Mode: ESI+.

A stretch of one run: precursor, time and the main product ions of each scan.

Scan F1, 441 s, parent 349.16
```text
107.0855 22
119.0856 24
229.1218 21
285.1483 32
303.1584 25
313.1422 21
313.1791 31
331.1529 42
331.1902 46
349.1624 100
```

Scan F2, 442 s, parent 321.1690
```text
83.0491 26
107.0853 29
215.1425 27
243.1375 33
257.1532 34
261.1479 30
275.1636 29
285.1479 27
303.1582 66
321.1683 100
```

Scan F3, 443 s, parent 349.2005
```text
145.1009 32
159.1168 32
229.1225 33
285.1481 35
285.1842 29
303.1581 29
313.1790 32
331.1528 49
331.1899 61
349.2002 100
```

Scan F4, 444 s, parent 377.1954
```text
93.0697 19
95.0853 22
107.0853 23
109.0645 20
157.1011 21
299.1631 19
313.1789 27
341.1746 22
359.1853 46
377.1945 100
```

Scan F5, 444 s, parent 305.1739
```text
109.0648 19
157.1009 23
159.1166 21
173.0958 20
203.1065 22
245.1531 30
259.1685 27
273.0856 20
287.1636 53
305.1737 100
```

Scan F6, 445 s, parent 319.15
```text
107.0854 21
157.1012 25
159.1166 24
171.1168 31
213.1272 26
273.1480 26
283.1683 27
301.1429 35
301.1789 44
319.1517 100
```

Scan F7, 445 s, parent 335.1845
```text
101.0595 32
107.0853 25
109.0646 24
145.1009 27
257.1533 24
271.1689 38
289.1790 25
299.1634 34
317.1741 56
335.1841 100
```

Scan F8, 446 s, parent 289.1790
```text
83.0491 11
135.0803 18
149.0959 100
177.0906 8
187.1116 9
213.1273 13
229.1581 9
231.1377 17
271.1688 20
289.1792 34
```

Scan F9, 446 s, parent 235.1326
```text
119.0855 22
147.1166 22
151.0752 21
175.0751 39
175.1115 40
179.0699 100
189.1270 44
193.1222 22
217.1220 56
235.1320 91
```

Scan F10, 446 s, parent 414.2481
```text
95.0492 57
95.0854 60
109.0647 60
125.0595 57
165.0907 79
181.1222 95
183.1012 100
333.1690 48
379.1725 63
396.2888 94
```

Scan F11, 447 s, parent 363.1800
```text
119.0855 20
159.1163 18
257.1528 20
285.1479 19
299.1634 31
317.1743 32
327.1584 25
331.1536 19
345.1690 41
363.1783 100
```

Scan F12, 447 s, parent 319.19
```text
107.0853 29
145.1010 30
157.1011 27
171.1165 31
213.1269 28
255.1376 29
273.1481 37
301.1434 47
301.1790 62
319.1896 100
```

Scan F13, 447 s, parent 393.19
```text
107.0852 33
109.0646 25
109.1009 29
119.0854 27
121.1011 30
133.1006 27
135.0802 27
145.1013 26
375.1754 32
393.1861 100
```

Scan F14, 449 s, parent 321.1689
```text
107.0853 28
119.0853 25
215.1424 25
243.1373 28
257.1531 37
261.1472 27
275.1635 32
285.1478 30
303.1580 55
321.1683 100
```

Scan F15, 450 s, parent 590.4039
```text
93.0695 8
95.0855 8
105.0698 7
107.0853 8
114.0548 28
119.0849 8
121.1012 8
133.1013 9
572.3934 100
590.4087 53
```

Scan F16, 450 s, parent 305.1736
```text
159.1165 20
171.1166 15
199.1113 15
227.1427 15
241.1581 17
245.1533 20
259.1685 37
269.1527 18
287.1632 45
305.1734 100
```

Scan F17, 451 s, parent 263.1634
```text
119.0854 11
147.0800 12
157.1008 11
161.0959 14
189.0907 11
203.1062 11
203.1428 13
245.1167 11
245.1531 20
263.1636 100
```

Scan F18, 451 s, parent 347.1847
```text
119.0853 17
157.1009 20
171.1165 17
269.1529 17
283.1685 30
287.1640 17
301.1787 26
311.1631 18
329.1738 48
347.1839 100
```

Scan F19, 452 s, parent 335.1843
```text
107.0854 29
119.0854 28
159.1165 32
257.1532 27
271.1687 35
289.1786 29
299.1632 30
317.1743 66
317.2109 25
335.1839 100
```

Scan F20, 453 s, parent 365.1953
```text
85.0647 23
107.0854 27
157.1008 24
283.1690 24
287.1638 24
301.1784 32
329.1741 36
333.1685 25
347.1849 47
365.1934 100
```

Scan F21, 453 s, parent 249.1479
```text
95.0490 100
107.0854 8
111.0802 12
119.0853 7
153.0907 8
189.1270 10
203.1425 7
207.1374 11
231.1371 11
249.1485 32
```

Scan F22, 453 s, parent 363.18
```text
95.0853 22
105.0698 23
107.0854 24
145.1011 24
157.1008 22
299.1635 37
317.1740 29
327.1581 29
345.1693 48
363.1778 100
```

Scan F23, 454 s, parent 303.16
```text
107.0853 15
145.1006 15
157.1008 15
159.0800 14
159.1165 20
243.1376 22
257.1527 21
285.1477 35
285.1839 20
303.1575 100
```

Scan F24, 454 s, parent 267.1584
```text
97.0646 35
161.0957 20
175.1113 25
189.1270 30
193.1219 33
207.1376 86
217.1219 51
235.1324 85
249.1474 27
267.1582 100
```

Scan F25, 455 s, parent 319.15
```text
157.1007 20
171.1166 18
227.1424 17
259.1326 20
273.1479 27
273.1840 16
283.1684 20
301.1427 30
301.1788 34
319.1523 100
```

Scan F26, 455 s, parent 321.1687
```text
107.0853 21
145.1008 18
243.1373 19
257.1528 27
261.1481 27
275.1634 21
285.1477 18
303.1583 46
303.1942 18
321.1673 100
```

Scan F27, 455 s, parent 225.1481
```text
107.0853 98
119.0854 30
121.1009 66
125.0958 30
147.1166 35
149.0958 90
165.1270 29
189.1270 58
207.1375 100
225.1473 43
```

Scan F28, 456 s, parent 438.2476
```text
85.0648 13
114.0547 24
206.1168 20
357.2079 12
385.2028 14
403.1663 16
403.2186 15
420.2375 100
421.1768 12
438.2495 65
```

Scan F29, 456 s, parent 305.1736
```text
109.0647 19
157.1009 25
159.1168 21
227.1424 22
241.1583 20
245.1530 32
259.1685 35
269.1530 24
287.1633 70
305.1731 100
```

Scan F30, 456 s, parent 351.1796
```text
93.0697 87
95.0853 65
107.0853 41
119.0853 45
159.1166 39
273.1476 44
287.1636 55
315.1580 56
333.1688 74
351.1779 100
```
